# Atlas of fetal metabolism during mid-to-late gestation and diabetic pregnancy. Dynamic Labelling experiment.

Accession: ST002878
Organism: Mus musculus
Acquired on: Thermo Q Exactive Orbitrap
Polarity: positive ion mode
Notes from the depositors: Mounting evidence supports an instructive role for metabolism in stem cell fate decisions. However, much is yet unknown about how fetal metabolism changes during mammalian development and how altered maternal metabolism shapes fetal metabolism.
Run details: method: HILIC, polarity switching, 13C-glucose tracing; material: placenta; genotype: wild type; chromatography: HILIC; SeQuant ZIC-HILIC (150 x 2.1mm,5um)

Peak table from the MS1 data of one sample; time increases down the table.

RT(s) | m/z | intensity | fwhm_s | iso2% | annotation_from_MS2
251 | 145.049 | 3.1e5 | 10 | - |
251 | 263.168 | 2.2e5 | 42 | - |
255 | 204.044 | 3.1e5 | 26 | - |
255 | 144.106 | 1.9e5 | 19 | - |
255 | 268.140 | 1.7e5 | 20 | - |
255 | 217.068 | 1.7e5 | 16 | - |
255 | 186.087 | 1.2e5 | 23 | - |
258 | 132.102 | 3.5e6 | 23 | - |
258 | 112.051 | 6.9e5 | 26 | - |
258 | 178.086 | 3.2e5 | 36 | - |
258 | 144.095 | 2.7e5 | 22 | - |
258 | 204.130 | 2.1e5 | 16 | - |
261 | 204.123 | 8.2e7 | 41 | 1 | C9H18NO4+
261 | 162.076 | 2.9e6 | 19 | - | Glutamic acid gamma methyl ester, C6H11NO4 [M+H]+
261 | 262.164 | 1.8e6 | 42 | - | CAR 5:0;O, C12H23NO5 [M+H]+
261 | 159.027 | 1.0e6 | 26 | - |
261 | 145.049 | 7.5e5 | 35 | - |
261 | 130.050 | 5.6e5 | 26 | - |
261 | 116.071 | 4.3e5 | 22 | - |
261 | 319.139 | 1.8e5 | 32 | - |
261 | 145.099 | 1.7e5 | 26 | - |
261 | 88.076 | 1.2e5 | 19 | - |
264 | 144.102 | 4.2e7 | 29 | - |
264 | 186.112 | 3.5e5 | 19 | - | C9H16NO3+
264 | 209.092 | 3.3e5 | 19 | - | Kynurenine, C10H12N2O3 [M+H]+
264 | 205.120 | 2.2e5 | 35 | - |
264 | 204.110 | 2.2e5 | 26 | - |
267 | 86.097 | 1.4e6 | 32 | - | C5H12N+
267 | 85.029 | 2.0e5 | 38 | - |
267 | 192.065 | 1.9e5 | 22 | - |
267 | 85.028 | 1.4e5 | 29 | - |
274 | 132.102 | 3.5e6 | 29 | - |
274 | 118.080 | 1.6e6 | 38 | - |
274 | 261.180 | 1.1e6 | 16 | - | C12H25N2O4+
277 | 118.082 | 3.9e6 | 28 | - |
277 | 118.079 | 7.1e5 | 35 | - |
277 | 119.093 | 1.8e5 | 38 | - |
277 | 193.154 | 1.4e5 | 16 | - |
277 | 95.086 | 1.2e5 | 148 | - |
280 | 118.100 | 6.7e5 | 16 | - |
280 | 118.077 | 5.8e5 | 35 | - |
280 | 85.029 | 2.0e5 | 19 | - |
283 | 137.046 | 4.9e6 | 41 | - |
283 | 321.201 | 2.7e6 | 22 | - | C14H29N2O6+
283 | 118.073 | 6.2e5 | 29 | - |
283 | 140.068 | 4.4e5 | 38 | - |
283 | 438.280 | 1.6e5 | 16 | - |
283 | 374.225 | 1.1e5 | 19 | - |
286 | 118.093 | 9.2e5 | 35 | - |
286 | 118.070 | 3.1e5 | 29 | - |
286 | 303.190 | 1.9e5 | 25 | - |
290 | 235.165 | 5.3e7 | 28 | 1 |
290 | 118.082 | 4.4e6 | 35 | 4 |
290 | 118.083 | 3.8e6 | 19 | 4 |
290 | 257.146 | 1.2e6 | 31 | - | C10H22N2NaO4+
290 | 352.243 | 7.7e5 | 25 | - |
290 | 491.304 | 3.1e5 | 22 | - |
290 | 469.322 | 2.5e5 | 19 | - |
290 | 176.091 | 1.2e5 | 29 | - |
293 | 118.086 | 7.0e8 | 38 | - |
293 | 119.090 | 3.9e7 | 38 | 1 |
293 | 79.022 | 4.1e5 | 38 | - |
293 | 235.177 | 3.6e5 | 22 | - |
293 | 236.162 | 3.5e5 | 28 | - |
293 | 235.175 | 2.3e5 | 22 | - |
296 | 118.090 | 3.8e6 | 35 | 81 |
296 | 118.094 | 6.7e5 | 25 | - |
299 | 150.058 | 1.3e6 | 25 | - | Methionine, C5H11NO2S [M+H]+
299 | 133.032 | 7.2e5 | 25 | - |
299 | 104.053 | 2.5e5 | 29 | - |
302 | 248.149 | 2.9e6 | 23 | - | CAR 4:0;O, C11H21NO5 [M+H]+
302 | 291.069 | 6.5e5 | 16 | - |
302 | 269.087 | 4.8e5 | 32 | - |
302 | 146.060 | 2.0e5 | 16 | - |
302 | 227.079 | 2.0e5 | 13 | - |
302 | 307.043 | 1.6e5 | 10 | - |
305 | 188.070 | 4.2e6 | 16 | - |
305 | 205.097 | 1.9e6 | 16 | - | C11H13N2O2+
305 | 144.081 | 1.2e5 | 13 | - |
309 | 138.055 | 4.8e6 | 20 | - |
309 | 139.050 | 3.9e5 | 17 | - |
312 | 112.112 | 4.6e6 | 68 | - | C7H14N+
312 | 162.112 | 2.2e5 | 29 | - | C7H16NO3+
312 | 166.086 | 2.0e5 | 29 | - |
312 | 217.068 | 1.2e5 | 20 | - |
315 | 112.051 | 1.7e6 | 23 | 1 |
315 | 244.092 | 3.1e5 | 23 | - |
315 | 204.086 | 1.3e5 | 36 | - |
319 | 72.081 | 3.9e5 | 10 | - |
319 | 127.050 | 1.3e5 | 10 | - |
322 | 104.071 | 9.3e5 | 16 | - | C4H10NO2+
322 | 148.097 | 5.2e5 | 26 | - | Hydroxyisoleucine, C6H13NO3 [M+H]+
325 | 188.128 | 1.8e5 | 30 | - |
325 | 216.098 | 1.2e5 | 26 | - |
325 | 222.097 | 1.1e5 | 30 | - |
328 | 152.057 | 2.4e6 | 42 | - | C5H6N5O+
328 | 174.038 | 1.8e5 | 20 | - |
332 | 212.095 | 9.6e6 | 55 | 5 | C7H18NO4S+
332 | 170.092 | 2.2e6 | 36 | 1 | C7H12N3O2+
332 | 72.081 | 1.3e6 | 16 | - |
